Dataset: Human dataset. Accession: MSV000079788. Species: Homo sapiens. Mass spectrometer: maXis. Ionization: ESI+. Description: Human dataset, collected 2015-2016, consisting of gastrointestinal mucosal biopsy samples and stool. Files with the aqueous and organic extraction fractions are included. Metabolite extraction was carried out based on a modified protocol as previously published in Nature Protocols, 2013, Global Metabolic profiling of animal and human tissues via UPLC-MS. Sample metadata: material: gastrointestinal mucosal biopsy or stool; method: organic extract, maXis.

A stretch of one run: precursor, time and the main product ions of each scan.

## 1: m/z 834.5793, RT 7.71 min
67.8825  5, 104.1029  6, 184.0724  100, 185.0754  16, 204.9283  4, 207.9929  4, 304.9917  4, 470.5106  4, 522.3548  5, 577.5216  6, 645.4880  4, 651.5403  4, 716.4875  6, 816.5742  8, 817.5721  5, 834.5877  13

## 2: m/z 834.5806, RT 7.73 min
107.0839  4, 124.9973  6, 148.0953  4, 164.9269  4, 175.1513  5, 184.0722  100, 184.1127  6, 185.0784  13, 186.0784  7, 240.1058  5, 283.0144  4, 317.0114  4, 337.2061  4, 341.3029  5, 420.3071  4, 430.0990  5, 471.0454  5, 489.9724  5, 493.3795  5, 495.5276  4, 504.5373  5, 530.0882  5, 569.1853  4, 572.6049  5, 583.7748  4, 644.0143  4, 663.3768  4, 667.1143  4, 678.4312  4, 678.5710  5, 698.4424  5, 731.0697  4, 760.3145  6, 814.5853  5, 817.5960  7, 834.5820  11

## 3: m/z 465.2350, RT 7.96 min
132.9952  6, 135.1148  6, 167.1400  6, 200.8738  6, 203.1028  6, 207.8984  6, 229.0763  15, 267.1562  10, 268.9396  10, 269.8074  6, 271.0038  6, 283.8790  6, 285.1665  6, 286.1700  7, 286.9416  8, 292.2931  9, 295.9338  6, 300.9818  7, 303.1840  10, 304.1882  7, 311.2023  7, 327.1783  6, 327.2193  7, 332.2784  6, 339.1655  8, 346.0493  8, 347.2950  10, 353.9852  6, 366.3049  6, 381.8552  7, 383.0687  6, 385.0664  6, 409.1685  24, 410.1870  7, 414.0590  6, 465.2345  100

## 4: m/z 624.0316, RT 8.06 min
477.9879  5, 540.0042  12, 558.0142  5, 622.0287  100

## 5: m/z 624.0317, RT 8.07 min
475.9918  4, 477.9869  6, 540.0043  14, 558.0140  4, 622.0284  100

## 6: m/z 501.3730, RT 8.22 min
120.0449  10, 123.1155  10, 133.0663  11, 140.0642  8, 158.8849  10, 159.0102  9, 162.9039  11, 169.0446  8, 173.9880  9, 183.0571  8, 214.1237  8, 215.1721  12, 231.9616  9, 238.0468  10, 273.9273  11, 278.9674  12, 289.0028  9, 303.0754  11, 316.9268  9, 319.0287  9, 321.1233  9, 322.8139  12, 325.1861  9, 326.9592  9, 334.7507  10, 358.0059  10, 361.7805  12, 365.0659  8, 367.0168  9, 380.1133  9, 385.2578  8, 393.1556  9, 421.2371  11, 430.4004  9, 498.2955  17, 501.3735  100

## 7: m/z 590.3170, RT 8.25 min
114.0903  15, 127.0817  16, 145.0773  13, 155.0070  16, 184.0782  13, 201.1134  14, 205.0821  14, 268.9071  12, 285.1801  12, 285.2405  13, 295.1446  12, 310.9535  12, 311.1428  11, 311.1920  20, 314.0527  11, 319.1813  12, 320.1195  15, 322.2890  12, 322.9603  13, 331.2213  15, 340.1768  14, 347.1485  14, 363.2527  12, 384.9301  12, 387.0389  15, 388.7379  16, 395.2393  11, 404.7444  14, 406.1974  12, 409.3733  19, 410.1893  12, 453.1134  13, 473.1967  12, 531.4029  12, 559.0213  13, 590.3142  100

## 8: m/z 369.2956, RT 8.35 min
91.0535  7, 110.9756  7, 137.9625  7, 145.0198  8, 164.0806  7, 168.0046  9, 169.0523  13, 170.9936  7, 184.0740  8, 185.0110  7, 199.1170  9, 205.1647  9, 205.1903  6, 227.0472  7, 238.0161  6, 245.2243  8, 246.0592  7, 247.9305  6, 264.2693  8, 276.9557  6, 278.9740  9, 281.1795  9, 282.1302  8, 308.1417  6, 311.9568  7, 324.3227  8, 325.8531  6, 328.2328  8, 329.1914  7, 341.2224  7, 357.9757  6, 369.2959  100

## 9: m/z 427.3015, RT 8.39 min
107.0860  11, 124.9974  11, 149.0983  10, 152.0546  10, 152.9948  16, 153.0194  10, 156.9808  10, 172.9874  10, 173.0244  18, 176.9956  15, 184.0023  10, 185.0139  10, 185.9433  11, 187.0054  11, 189.0025  20, 193.0547  11, 199.0440  11, 209.0062  11, 210.0593  10, 211.0833  10, 213.0379  12, 215.0321  18, 224.1749  12, 234.0856  10, 234.9044  11, 235.1726  11, 235.2305  11, 236.1523  10, 239.0606  11, 245.0313  10, 263.2427  11, 326.1976  10, 342.1851  10, 369.2978  13, 400.3057  12, 427.3025  100

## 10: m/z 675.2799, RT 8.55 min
115.0602  2, 119.9034  2, 121.1013  2, 134.0679  2, 171.9880  3, 174.1663  2, 181.0224  2, 184.0710  19, 187.0101  2, 217.1594  2, 229.0945  2, 247.1049  2, 264.2015  2, 304.1040  2, 307.1063  3, 313.2686  2, 331.2213  2, 337.3004  3, 363.7302  2, 367.1919  3, 370.2393  2, 372.1642  2, 393.1452  3, 409.1754  12, 410.1718  3, 410.2174  3, 412.1844  2, 416.2664  2, 471.1309  4, 506.1865  2, 514.1332  2, 533.3980  2, 557.4058  2, 622.2883  2, 673.3312  4, 675.2787  100

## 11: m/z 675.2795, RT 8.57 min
109.0657  3, 129.0725  4, 133.0823  3, 142.0193  3, 163.1449  3, 181.0268  3, 181.0509  3, 184.0718  21, 184.1074  4, 189.1336  3, 199.0085  3, 201.1641  3, 202.9867  3, 222.0431  4, 231.2113  4, 261.1345  3, 279.2661  3, 305.2439  3, 339.2278  5, 349.2289  3, 349.2616  3, 351.2483  9, 366.0196  3, 367.1927  12, 367.2414  5, 368.1947  5, 406.9347  4, 407.1579  4, 407.1855  4, 409.1718  10, 410.1771  7, 471.1368  5, 613.4439  4, 656.5753  3, 672.3101  3, 675.2798  100

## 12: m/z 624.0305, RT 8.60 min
477.9866  6, 540.0048  12, 558.0150  5, 622.0283  100

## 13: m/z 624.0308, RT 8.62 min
477.9880  5, 540.0045  12, 622.0283  100

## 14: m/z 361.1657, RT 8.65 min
130.9991  93, 139.0025  46, 140.9877  70, 142.9798  38, 142.9977  66, 144.9929  43, 148.9892  93, 150.9787  57, 151.0041  75, 152.9925  40, 153.9899  40, 154.9657  36, 154.9977  67, 155.9878  44, 156.9811  67, 157.0128  49, 164.9951  65, 166.9987  80, 169.0145  50, 170.9931  100, 176.9923  49, 177.0228  59, 179.0032  33, 181.0108  65, 182.9935  59, 183.0286  50, 184.9864  39, 185.0078  96, 189.0042  35, 191.0017  84, 201.0024  40, 211.0255  64, 223.0232  74, 225.0382  46, 228.9993  43, 229.0336  53

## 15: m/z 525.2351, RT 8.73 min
104.0613  3, 104.1065  5, 105.1102  4, 134.0725  3, 158.0791  3, 173.0191  3, 175.0172  4, 184.0735  6, 185.0786  3, 199.9143  3, 212.8573  3, 219.1704  3, 239.1919  3, 260.9932  4, 275.8353  3, 289.9360  3, 299.1809  3, 312.1217  3, 313.2007  3, 315.1421  3, 319.1918  4, 335.1652  3, 341.2986  12, 343.3159  3, 354.2994  5, 357.0322  3, 375.0610  3, 382.0455  3, 391.1622  5, 392.1611  4, 398.1847  3, 398.7759  3, 485.2721  4, 486.3055  3, 504.3565  3, 525.2347  100

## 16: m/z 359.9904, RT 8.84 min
115.9596  9, 117.9567  10, 142.9647  9, 143.9398  9, 146.0990  9, 167.0423  8, 168.0355  10, 174.8963  11, 184.0711  9, 186.9666  10, 190.9284  9, 201.0921  58, 201.1247  13, 203.0377  11, 210.0564  9, 243.1339  16, 255.1758  17, 257.1508  27, 258.1548  15, 270.8010  11, 271.1998  10, 275.1821  8, 283.1685  13, 285.1397  16, 297.1917  20, 298.1920  27, 299.1972  22, 300.2042  19, 311.1628  17, 312.1690  13, 314.2218  9, 315.2515  10, 319.1963  9, 326.1819  14, 341.2104  100, 342.2141  37

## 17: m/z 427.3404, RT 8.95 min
107.0907  11, 114.0857  9, 119.9621  10, 140.9882  10, 151.1147  10, 157.0286  11, 165.0240  12, 167.1425  9, 171.0313  12, 172.9904  10, 185.0742  9, 192.0038  9, 200.0323  11, 211.0313  10, 219.0704  10, 231.9948  9, 241.0740  11, 241.1264  10, 259.0379  9, 277.0945  11, 310.1757  10, 311.1812  10, 314.8528  11, 325.2181  10, 325.2576  10, 328.8163  9, 331.2104  9, 332.1878  12, 336.1915  9, 337.1733  13, 342.1372  10, 345.9643  9, 383.9711  9, 411.2647  10, 412.3175  10, 427.3346  100

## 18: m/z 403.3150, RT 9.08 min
115.9628  16, 116.9743  17, 117.9588  17, 120.0884  10, 121.0650  11, 121.9690  10, 131.9755  18, 133.0999  10, 136.1172  10, 137.1372  10, 146.9836  10, 159.9666  9, 167.9994  9, 171.1323  14, 185.0121  14, 186.9666  9, 192.0011  9, 193.0174  10, 193.2039  12, 207.0595  9, 211.0486  9, 212.0605  9, 213.0197  18, 270.0752  9, 273.8186  10, 285.9483  10, 292.1402  10, 306.9773  10, 318.0387  10, 331.2212  9, 331.9474  10, 345.2099  9, 347.2931  12, 352.3192  9, 375.9555  14, 403.3159  100

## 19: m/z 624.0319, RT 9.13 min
477.9872  5, 540.0046  12, 558.0138  4, 622.0284  100

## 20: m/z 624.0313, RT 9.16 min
477.9870  4, 540.0038  12, 622.0282  100

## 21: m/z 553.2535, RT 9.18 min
134.0725  4, 157.0612  3, 170.0046  3, 170.0306  4, 172.9486  3, 183.9214  3, 189.0161  3, 191.1729  3, 201.0147  3, 205.2016  3, 208.1478  3, 217.1183  3, 244.0739  3, 257.1794  3, 257.2596  3, 259.0412  3, 296.1972  5, 302.2142  3, 303.2379  3, 303.7400  3, 313.2006  4, 313.2359  3, 314.2056  4, 315.1315  4, 325.1465  3, 331.2181  6, 347.9674  3, 387.2421  3, 399.0817  3, 404.3365  3, 419.1823  9, 420.1922  3, 420.6863  3, 493.2649  3, 551.4335  3, 553.2550  100

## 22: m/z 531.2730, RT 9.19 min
66.9913  13, 101.0579  14, 107.0469  13, 111.0405  15, 117.0754  12, 119.0859  100, 120.0928  24, 133.0686  14, 136.9975  13, 163.1652  13, 184.0721  20, 200.9527  11, 201.0457  14, 204.0103  11, 236.2284  12, 254.0966  15, 258.0056  11, 263.1258  11, 285.1870  12, 291.2372  11, 301.1336  12, 327.2682  11, 331.2393  12, 332.1316  12, 338.9935  12, 339.2351  12, 348.9878  16, 350.7576  13, 351.2492  13, 359.2403  15, 372.9851  11, 386.7299  13, 401.2209  12, 417.2564  11, 466.0760  12, 529.4075  48

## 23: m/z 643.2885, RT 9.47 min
112.9649  4, 113.9625  5, 115.9639  22, 126.9673  4, 133.9725  8, 153.1226  4, 156.9934  15, 179.0717  4, 192.9220  9, 195.9184  24, 210.1168  5, 210.9347  5, 213.9298  22, 231.9449  7, 236.9474  33, 254.9570  4, 282.0799  4, 295.1443  4, 320.2153  4, 336.0682  5, 340.2168  5, 353.1030  4, 421.2386  5, 423.2479  7, 425.2715  5, 440.2831  4, 449.0939  4, 453.2793  12, 454.2973  9, 472.3138  10, 520.2172  5, 521.2094  5, 538.2444  6, 538.3533  4, 639.8795  4, 643.2897  100

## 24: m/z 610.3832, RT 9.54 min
95.0808  4, 98.9797  7, 106.0454  8, 125.0641  5, 155.0055  22, 162.9006  7, 173.0149  11, 205.1346  4, 213.0267  4, 260.0404  6, 351.3498  6, 425.3819  100, 426.3841  47, 427.3877  7, 438.3785  5, 439.3777  7, 505.3498  6, 593.3312  5

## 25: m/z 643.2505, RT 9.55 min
58.0575  2, 115.9565  12, 130.9661  2, 138.0472  2, 156.9802  5, 189.1574  2, 192.9159  2, 195.9068  12, 196.9117  2, 199.1803  2, 213.9171  12, 231.9249  3, 234.9050  3, 236.9309  7, 254.9434  4, 293.1218  2, 317.1618  2, 326.1198  2, 341.1828  2, 375.1482  4, 391.1373  3, 397.2097  5, 423.2335  2, 443.2537  2, 447.3620  2, 453.2405  2, 454.2672  2, 461.3261  2, 482.2706  2, 567.2261  2, 614.6224  2, 621.2667  3, 622.2737  2, 623.2778  2, 639.9105  2, 643.2495  100

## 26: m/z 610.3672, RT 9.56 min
98.9775  9, 106.0432  4, 154.9985  22, 173.0095  25, 260.0375  5, 425.3701  100, 426.3755  34, 438.3659  13, 439.3662  9, 505.3273  7

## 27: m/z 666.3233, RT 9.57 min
119.0811  4, 133.0833  5, 177.0819  5, 184.0631  6, 188.9979  4, 331.1599  4, 343.1462  4, 343.6656  5, 366.1143  6, 415.1584  5, 424.1572  4, 433.1218  7, 433.9767  5, 469.2021  6, 477.9595  6, 517.2246  4, 523.6955  4, 539.9748  6, 557.9062  5, 565.2054  9, 566.2098  6, 570.0326  6, 593.4703  4, 621.2697  100, 621.9857  27, 622.2695  23, 622.3510  7, 622.9893  7, 623.2686  9, 623.9961  5

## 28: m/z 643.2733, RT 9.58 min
98.0722  6, 113.9623  8, 115.9601  28, 156.9855  15, 177.0818  6, 192.9198  6, 195.9153  21, 199.8444  6, 210.9293  6, 213.9257  31, 231.0572  6, 236.9394  38, 245.7909  5, 254.9484  12, 259.0888  5, 273.1737  6, 343.2358  5, 369.3259  5, 375.1551  6, 423.2447  7, 425.2552  5, 449.2424  5, 453.2600  6, 454.2794  8, 472.2117  5, 472.2977  5, 482.2859  5, 492.2724  5, 539.2376  5, 621.3020  5, 621.3944  5, 624.2891  5, 625.5586  5, 640.3010  6, 641.3169  6, 643.2709  100

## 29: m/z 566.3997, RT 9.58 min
117.0852  9, 120.0874  10, 147.0961  9, 155.0098  9, 158.9069  19, 179.1708  10, 185.0438  8, 192.1696  9, 213.8272  9, 215.1984  8, 216.0592  18, 247.0952  8, 251.2242  9, 286.9173  10, 291.9219  9, 308.9680  8, 323.2590  9, 330.0596  8, 336.3438  11, 351.1655  9, 377.2061  17, 381.3287  9, 382.7313  9, 394.3893  18, 419.2430  9, 425.3071  9, 425.3856  100, 426.3868  45, 453.2495  10, 453.3680  12, 454.8717  9, 460.2119  10, 487.3102  10, 489.5111  9, 507.3405  9, 532.4202  10

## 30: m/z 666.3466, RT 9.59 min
170.0909  11, 176.9745  9, 184.0645  9, 190.9454  11, 203.9595  8, 234.9256  14, 255.9425  9, 257.9319  8, 269.0826  8, 273.1737  10, 333.9312  10, 336.2417  8, 337.2047  8, 361.1057  9, 376.0951  9, 395.2604  8, 412.8517  9, 425.3770  12, 425.4051  9, 429.1856  8, 437.7770  9, 469.2231  8, 473.3009  8, 478.1088  9, 529.4797  10, 531.0269  8, 539.9852  9, 557.9988  12, 582.2335  10, 621.2902  34, 622.0099  100, 622.1172  17, 622.2970  16, 623.0106  17, 624.0233  9, 664.3276  9
